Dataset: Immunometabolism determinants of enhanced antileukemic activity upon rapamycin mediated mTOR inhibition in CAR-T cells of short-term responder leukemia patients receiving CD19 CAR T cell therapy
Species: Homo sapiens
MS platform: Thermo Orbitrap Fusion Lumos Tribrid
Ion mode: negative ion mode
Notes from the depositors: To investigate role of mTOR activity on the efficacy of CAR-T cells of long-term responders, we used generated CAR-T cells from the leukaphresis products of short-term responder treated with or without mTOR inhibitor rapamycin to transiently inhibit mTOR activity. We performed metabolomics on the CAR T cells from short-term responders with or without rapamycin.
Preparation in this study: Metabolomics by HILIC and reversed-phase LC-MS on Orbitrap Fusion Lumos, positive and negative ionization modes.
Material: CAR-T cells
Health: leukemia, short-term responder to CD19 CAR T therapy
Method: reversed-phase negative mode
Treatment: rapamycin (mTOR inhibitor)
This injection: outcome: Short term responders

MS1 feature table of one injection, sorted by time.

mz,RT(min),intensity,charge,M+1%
406.1339,1.70,1.4e5,-,-
406.0019,1.70,1.4e5,1,22
413.0370,1.70,1.4e5,-,-
272.0888,1.70,1.1e5,-,-
366.1409,1.70,1.0e5,-,-
325.9909,1.70,9.6e4,-,-
458.0700,1.70,9.5e4,-,-
514.1340,1.70,8.5e4,-,-
573.3566,1.70,8.4e4,-,-
437.0633,1.70,8.3e4,-,-
626.2683,1.70,8.3e4,1,48
483.2047,1.70,7.7e4,-,-
309.0758,1.70,7.5e4,-,-
285.1684,1.70,7.2e4,-,-
231.9676,1.71,4.4e5,-,-
157.0119,1.71,4.4e5,-,-
171.9471,1.71,4.3e5,-,-
243.9680,1.71,2.7e5,-,-
429.1181,1.71,2.5e5,-,-
188.9494,1.71,2.4e5,-,-
272.9577,1.71,1.8e5,-,-
201.0381,1.71,1.7e5,-,-
146.9831,1.71,1.6e5,-,-
398.1884,1.71,1.5e5,-,-
208.9833,1.71,1.3e5,-,-
316.9842,1.71,1.1e5,-,-
178.9204,1.71,1.0e5,-,-
218.9823,1.71,9.5e4,-,-
262.9289,1.71,8.7e4,-,-
114.0197,1.71,8.7e4,-,-
298.9058,1.71,7.8e4,-,-
190.9496,1.71,7.1e4,-,-
213.8892,1.72,5.6e5,-,-
215.8862,1.72,3.4e5,-,-
223.9181,1.72,2.7e5,-,-
118.9269,1.72,2.5e5,-,-
239.9128,1.72,1.9e5,-,-
259.8716,1.72,1.6e5,-,-
228.0485,1.72,1.4e5,-,-
461.9760,1.72,1.4e5,1,20
384.0327,1.72,1.3e5,-,-
196.9571,1.72,1.3e5,-,-
350.8743,1.72,1.2e5,-,-
228.9422,1.72,9.0e4,-,-
144.9594,1.72,9.0e4,-,-
273.9004,1.72,8.2e4,-,-
225.9152,1.72,8.1e4,-,-
255.8222,1.73,3.1e5,-,-
347.0399,1.73,2.6e5,1,13
259.8162,1.73,1.1e5,-,-
147.0299,1.73,1.0e5,-,-
257.8192,1.74,3.1e5,-,-
114.0273,1.75,5.1e5,-,-
535.1384,1.75,2.0e5,1,21
359.9702,1.75,1.1e5,-,-
423.0050,1.75,7.2e4,-,-
337.9869,1.76,1.1e5,-,-
564.0901,1.76,8.3e4,-,-
438.8848,1.77,3.9e5,-,-
319.9100,1.77,2.2e5,-,-
321.9070,1.77,1.2e5,-,-
367.9154,1.77,1.1e5,-,-
349.9888,1.77,9.4e4,-,-
595.0203,1.77,9.1e4,-,-
611.0148,1.77,8.6e4,-,-
373.0858,1.77,8.4e4,-,-
274.9856,1.77,7.6e4,-,-
286.9408,1.77,7.4e4,-,-
316.9522,1.78,5.2e5,-,-
315.0041,1.78,2.3e5,-,-
277.9674,1.78,1.7e5,-,-
239.9434,1.78,1.5e5,-,-
542.1084,1.78,1.4e5,-,-
414.9295,1.78,8.9e4,-,-
298.9656,1.78,7.8e4,-,-
112.0152,1.79,6.1e5,-,-
249.9721,1.79,5.4e5,1,7
541.9857,1.79,3.6e5,1,25
470.4646,1.79,2.4e5,1,20
253.0036,1.79,2.3e5,-,-
289.9677,1.79,2.2e5,1,13
330.9727,1.79,2.2e5,-,-
532.8971,1.79,1.8e5,1,30
159.9768,1.79,1.5e5,-,-
456.9959,1.79,1.5e5,-,-
186.9858,1.79,1.3e5,-,-
161.9925,1.79,1.3e5,-,-
558.1030,1.79,1.2e5,-,-
133.0446,1.79,1.2e5,-,-
383.8584,1.79,1.1e5,-,-
232.9699,1.79,9.6e4,-,-
534.9865,1.79,8.5e4,-,-
239.0094,1.79,8.0e4,-,-
395.8876,1.79,8.0e4,-,-
444.8507,1.79,7.8e4,-,-
625.0969,1.79,7.7e4,-,-
457.0435,1.79,7.7e4,-,-
266.0337,1.79,7.7e4,-,-
422.0013,1.79,7.3e4,-,-
435.0143,1.80,5.8e5,1,20
